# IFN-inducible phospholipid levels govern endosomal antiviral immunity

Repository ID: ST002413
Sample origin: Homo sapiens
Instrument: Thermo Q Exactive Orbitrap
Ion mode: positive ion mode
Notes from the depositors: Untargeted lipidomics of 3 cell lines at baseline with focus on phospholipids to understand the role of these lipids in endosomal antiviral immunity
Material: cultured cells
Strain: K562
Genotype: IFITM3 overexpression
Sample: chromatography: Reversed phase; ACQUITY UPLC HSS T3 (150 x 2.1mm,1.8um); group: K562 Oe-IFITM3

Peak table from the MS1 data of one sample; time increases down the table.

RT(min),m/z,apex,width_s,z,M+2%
11.32,225.149,1.3e4,126,-,-
11.32,129.102,1.3e4,21,-,-
11.32,301.141,1.1e4,7,-,-
11.32,175.148,9.3e3,6,-,-
11.32,127.083,9.1e3,14,-,-
11.32,260.928,8.5e3,7,-,-
11.34,723.640,8.2e4,5,1,-
11.34,279.232,5.4e4,7,-,-
11.34,717.600,5.1e4,4,1,-
11.34,724.717,5.0e4,5,1,-
11.34,664.602,2.5e4,3,-,-
11.34,840.627,2.1e4,63,-,-
11.34,183.177,2.0e4,63,-,-
11.34,127.119,2.0e4,6,-,-
11.34,467.410,1.8e4,4,-,-
11.34,439.378,1.8e4,12,-,-
11.34,920.824,1.7e4,9,-,-
11.34,1050.875,1.5e4,33,-,-
11.34,161.133,1.2e4,7,-,-
11.34,159.042,1.2e4,63,-,-
11.34,235.226,1.2e4,23,-,-
11.34,531.440,1.1e4,40,-,-
11.35,449.149,2.5e4,84,-,-
11.35,703.543,2.1e4,3,-,-
11.35,781.662,1.8e4,49,-,-
11.35,172.133,1.5e4,368,-,-
11.35,978.835,1.3e4,33,-,-
11.35,336.326,1.2e4,54,-,-
11.37,838.626,6.7e4,80,-,-
11.37,970.722,3.3e4,51,-,-
11.37,270.206,3.0e4,160,-,-
11.37,743.619,1.9e4,6,-,-
11.37,293.211,1.7e4,5,-,-
11.37,275.201,1.3e4,4,-,-
11.37,155.167,1.2e4,7,-,-
11.37,286.238,1.0e4,16,-,-
11.37,300.290,9.4e3,7,-,-
11.38,1030.690,2.5e4,56,1,-
11.38,719.608,2.4e4,5,-,-
11.38,952.712,2.1e4,49,1,54
11.38,298.238,1.9e4,143,-,-
11.38,897.750,1.9e4,7,-,-
11.38,910.665,1.7e4,51,-,-
11.38,215.979,1.2e4,47,-,-
11.40,726.661,8.6e4,5,1,-
11.40,661.556,2.9e4,5,-,-
11.40,624.629,1.6e4,4,-,-
11.40,929.677,1.6e4,49,-,-
11.40,972.724,1.5e4,49,-,-
11.40,168.150,1.2e4,96,-,-
11.40,162.149,1.1e4,14,-,-
11.40,790.692,6.3e4,5,1,-
11.40,698.665,3.8e4,5,-,-
11.40,816.707,3.3e4,7,1,-
11.40,738.732,2.9e4,4,-,-
11.40,694.707,2.2e4,4,-,-
11.40,213.160,1.9e4,270,-,-
11.40,401.159,1.5e4,91,-,-
11.40,612.593,1.2e4,6,-,-
11.40,1268.979,1.1e4,6,-,-
11.40,420.319,1.0e4,20,-,-
11.40,572.525,9.5e3,7,-,-
11.43,752.676,7.3e4,5,-,-
11.43,892.745,5.4e4,42,1,-
11.43,614.572,4.1e4,10,1,-
11.43,724.681,2.2e4,4,-,-
11.43,1154.892,2.2e4,45,-,-
11.43,183.194,1.6e4,5,-,-
11.43,1225.932,1.6e4,31,-,-
11.43,266.211,1.5e4,46,-,-
11.43,522.597,1.1e4,5,-,-
11.43,441.394,1.1e4,52,-,-
11.43,186.185,1.0e4,10,-,-
11.43,141.144,6.3e4,243,-,-
11.43,466.176,1.5e4,85,-,-
11.43,312.253,1.2e4,96,-,-
11.43,207.138,1.2e4,21,-,-
11.46,778.692,8.9e4,5,1,-
11.46,127.127,3.0e4,40,-,-
11.46,971.724,2.4e4,55,-,-
11.46,911.667,1.3e4,30,-,-
11.46,299.258,1.3e4,48,-,-
11.46,170.162,1.0e4,12,-,-
11.46,469.425,8.9e3,9,-,-
11.46,144.138,8.1e4,301,-,-
11.46,277.216,8.1e4,5,-,-
11.46,721.624,7.9e4,5,1,-
11.46,242.175,5.1e4,201,-,-
11.46,962.828,2.7e4,42,-,-
11.46,626.608,2.5e4,7,-,-
11.46,911.765,2.4e4,6,-,-
11.46,244.191,1.8e4,147,-,-
11.46,918.764,1.6e4,18,-,-
11.46,392.287,1.5e4,141,-,-
11.46,843.728,1.3e4,4,-,-
11.46,1032.690,1.3e4,36,-,-
11.46,270.243,1.1e4,23,-,-
11.46,1051.879,1.1e4,19,-,-
11.49,804.710,4.4e4,5,1,-
11.49,745.631,4.1e4,4,1,-
